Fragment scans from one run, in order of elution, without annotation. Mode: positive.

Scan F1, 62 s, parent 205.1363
medium [4–15 %]: m/z 96.8916, 119.1138, 178.9178, 187.2305
strong [15–50 %]: m/z 100.9554, 120.9542, 120.9849, 126.9678, 138.9561, 139.9644, 146.9630, 148.9482, 154.9810, 156.9571, 164.9686, 168.9160, 174.9652, 175.9882, 188.9747, 196.9142
very strong [> 50 %]: m/z 134.9408, 156.9395, 156.9790, 174.9871, 175.9486

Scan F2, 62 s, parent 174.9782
medium [4–15 %]: m/z 121.9610
strong [15–50 %]: m/z 100.9594, 102.0924, 106.9594, 106.9862, 116.9322, 116.9752, 117.9546, 120.9543, 122.9509, 123.0802, 128.0646, 129.0666, 139.9550, 140.9575, 145.0751, 152.9510, 157.9786, 166.9617
very strong [> 50 %]: m/z 138.9524, 156.9670

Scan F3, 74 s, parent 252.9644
medium [4–15 %]: m/z 171.1973
strong [15–50 %]: m/z 95.8969, 101.9517, 115.9660, 123.1155, 128.0016, 132.0891, 134.9408, 135.0610, 140.0680, 158.9281, 165.0658, 172.9544, 173.9321, 175.0969, 176.9347, 191.1534, 192.9545, 196.9645, 198.1506, 198.9288, 199.9224, 209.0118, 210.9702, 213.9204, 216.9374, 217.9329, 219.8883, 232.9747, 235.9460
very strong [> 50 %]: m/z 234.9506

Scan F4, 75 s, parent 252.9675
medium [4–15 %]: m/z 104.9640, 231.0134
strong [15–50 %]: m/z 116.9279, 127.0038, 135.1120, 138.9679, 144.1011, 166.9609, 168.9703, 170.9241, 177.0592, 182.9308, 185.9811, 189.1636, 195.0920, 195.9112, 198.9301, 199.9309, 200.9227, 200.9464, 204.9431, 207.9802, 209.9481, 212.9725, 216.8941, 216.9379, 218.8889, 218.9537, 222.1875, 230.9075, 232.9322, 235.9335, 236.9438, 239.9094
very strong [> 50 %]: m/z 105.0700, 234.9484

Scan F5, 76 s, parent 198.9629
medium [4–15 %]: m/z 157.8059
strong [15–50 %]: m/z 95.0839, 98.9734, 106.1335, 109.9335, 115.9635, 117.9285, 122.9520, 125.0620, 128.9512, 134.9453, 140.9572, 151.0077, 152.9509, 153.9001, 157.9685, 158.9732, 160.9644, 161.0906, 168.9236, 168.9831, 175.9669, 176.9659, 176.9737, 192.9843
very strong [> 50 %]: m/z 120.9544, 138.9500, 138.9724, 156.9608, 174.9732

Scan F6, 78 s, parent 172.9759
medium [4–15 %]: m/z 117.0052, 158.9655
strong [15–50 %]: m/z 102.9467, 106.9942, 114.9390, 114.9838, 116.9355, 116.9772, 122.9497, 129.0709, 131.9266, 134.9429, 136.0874, 137.9793, 138.9625, 152.9606, 155.0452
very strong [> 50 %]: m/z 156.9615

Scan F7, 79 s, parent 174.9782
medium [4–15 %]: m/z 124.9730, 135.1535, 137.1670, 139.0827, 152.9534, 161.0199
strong [15–50 %]: m/z 100.9593, 106.9882, 110.0107, 116.9289, 116.9741, 118.9230, 119.0812, 120.9406, 120.9602, 122.9454, 123.9604, 128.0668, 133.9806, 139.9560, 140.9550, 140.9857, 142.9873, 150.9539, 157.9610, 158.9644, 158.9832, 159.9685, 166.9608, 170.9603
very strong [> 50 %]: m/z 138.9521, 156.9644, 156.9718, 174.9748

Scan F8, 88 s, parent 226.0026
medium [4–15 %]: m/z 55.0855, 104.9639, 116.9712, 143.1516
strong [15–50 %]: m/z 98.9634, 100.9553, 102.0240, 102.8903, 102.9508, 112.9252, 117.9804, 126.8377, 126.8982, 126.9678, 128.9716, 134.9430, 148.9481, 154.0754, 156.9769, 167.9575, 174.9842, 177.9500, 182.9817, 184.9729, 189.9800, 193.9453
very strong [> 50 %]: m/z 136.0504, 138.9630, 166.9538

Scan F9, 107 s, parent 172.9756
medium [4–15 %]: m/z 134.1006, 147.0331, 157.0320
strong [15–50 %]: m/z 88.9825, 98.9616, 102.9025, 110.0067, 116.0687, 116.9333, 116.9576, 117.0679, 125.0109, 125.9942, 127.9386, 128.0174, 132.0000, 134.1767, 137.9375, 141.9589, 154.8994, 157.9711, 168.9031, 170.9657
very strong [> 50 %]: m/z 97.9623, 106.9941, 115.9689, 133.9831, 138.9519, 156.9639

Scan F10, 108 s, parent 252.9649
medium [4–15 %]: m/z 218.9384, 222.0809, 235.2803
strong [15–50 %]: m/z 95.0841, 97.9702, 117.9612, 133.0954, 134.9386, 135.9694, 138.9962, 156.9847, 166.9560, 168.9757, 178.9074, 182.9417, 198.9322, 199.9227, 200.9272, 221.9119, 235.9472, 236.9440, 237.1646
very strong [> 50 %]: m/z 216.9366, 234.9529

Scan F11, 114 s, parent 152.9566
strong [15–50 %]: m/z 82.9401, 101.0374, 108.9986, 110.0150, 111.0151, 116.9301, 128.0196, 152.9585
very strong [> 50 %]: m/z 134.9424

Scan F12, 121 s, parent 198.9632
weak [≤ 4 %]: m/z 89.0595
medium [4–15 %]: m/z 146.9678, 157.0544, 176.9267, 179.0163
strong [15–50 %]: m/z 91.0502, 97.9918, 106.9959, 113.1072, 115.0587, 116.9817, 117.0656, 120.9564, 122.9587, 124.9486, 130.0157, 140.9478, 140.9602, 152.9570, 158.9733, 176.9771, 178.9151, 197.0762
very strong [> 50 %]: m/z 116.9314, 134.9393, 138.9508, 156.9674, 174.9769

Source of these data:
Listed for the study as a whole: Acropora, Porites
Mass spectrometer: maXis
Sample: transect sample: B; extract: 70% methanol; material: coral or algae tissue disc; method: maXis qTOF positive mode; setting: Flint island
Study: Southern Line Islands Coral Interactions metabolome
